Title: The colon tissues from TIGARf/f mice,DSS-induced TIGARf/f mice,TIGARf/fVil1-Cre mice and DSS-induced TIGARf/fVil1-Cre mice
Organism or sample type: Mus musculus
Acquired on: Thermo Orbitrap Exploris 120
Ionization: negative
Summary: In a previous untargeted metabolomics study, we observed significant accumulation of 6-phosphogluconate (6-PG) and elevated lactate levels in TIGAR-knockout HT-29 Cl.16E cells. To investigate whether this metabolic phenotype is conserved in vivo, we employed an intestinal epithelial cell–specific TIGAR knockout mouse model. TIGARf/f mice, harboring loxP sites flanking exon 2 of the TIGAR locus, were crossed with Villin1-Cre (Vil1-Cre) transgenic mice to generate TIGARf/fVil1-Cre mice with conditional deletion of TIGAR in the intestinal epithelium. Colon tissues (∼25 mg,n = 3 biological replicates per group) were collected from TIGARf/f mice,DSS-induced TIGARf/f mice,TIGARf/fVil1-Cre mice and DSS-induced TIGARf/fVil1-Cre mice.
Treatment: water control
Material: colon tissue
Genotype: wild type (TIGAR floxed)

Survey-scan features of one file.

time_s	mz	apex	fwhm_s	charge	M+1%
828	117.9287	5.1e5	1	-	-
829	119.0170	5.5e5	4	-	-
829	236.9922	1.2e5	107	-	-
832	119.9470	4.1e5	7	-	-
832	117.9287	5.6e5	1	-	-
835	117.9287	5.7e5	2	-	-
835	119.9470	3.8e5	3	-	-
835	114.9341	2.8e5	30	-	-
836	117.9287	5.7e5	3	-	-
836	119.0170	5.6e5	3	-	-
839	117.9287	5.4e5	2	-	-
840	119.9470	3.9e5	1	-	-
841	119.9470	4.0e5	2	-	-
843	117.9287	5.9e5	3	-	-
844	85.0043	8.4e5	1	-	-
844	119.0170	5.2e5	6	-	-
846	117.9287	5.8e5	4	-	-
846	119.9470	4.1e5	3	-	-
848	117.9287	5.9e5	3	-	-
851	117.9287	5.5e5	2	-	-
852	117.9287	5.7e5	1	-	-
853	119.9470	4.1e5	2	-	-
853	117.9287	5.5e5	3	-	-
854	119.9470	4.2e5	1	-	-
856	119.9470	3.8e5	2	-	-
857	117.9287	6.0e5	3	-	-
857	119.9470	4.4e5	7	-	-
858	119.0170	5.3e5	3	-	-
861	117.9287	5.8e5	2	-	-
861	114.9341	2.5e5	3	-	-
862	85.0043	9.7e5	1	-	-
862	117.9287	5.6e5	1	-	-
863	85.0043	9.7e5	1	-	-
863	117.9287	5.8e5	1	-	-
863	73.0295	3.4e5	20	-	-
865	119.9470	3.9e5	2	-	-
868	117.9287	5.8e5	3	-	-
870	119.9470	3.8e5	4	-	-
871	119.9470	4.0e5	2	-	-
871	119.0170	5.3e5	5	-	-
873	117.9287	6.3e5	1	-	-
873	119.9470	4.2e5	2	-	-
875	117.9287	5.7e5	2	-	-
875	119.9470	4.1e5	1	-	-
876	117.9287	5.9e5	1	-	-
876	114.9341	2.8e5	14	-	-
877	119.9470	3.9e5	2	-	-
878	117.9287	6.3e5	4	-	-
878	119.9470	4.1e5	3	-	-
879	102.0098	1.3e5	37	-	-
881	73.0295	3.6e5	24	-	-
881	117.9287	6.1e5	1	-	-
885	119.9470	3.9e5	2	-	-
886	119.0172	5.0e5	3	-	-
886	119.9470	4.4e5	8	-	-
887	85.0043	8.9e5	1	-	-
888	117.9287	6.2e5	6	-	-
891	117.9287	6.1e5	5	-	-
894	119.9470	3.8e5	1	-	-
896	119.9470	4.1e5	1	-	-
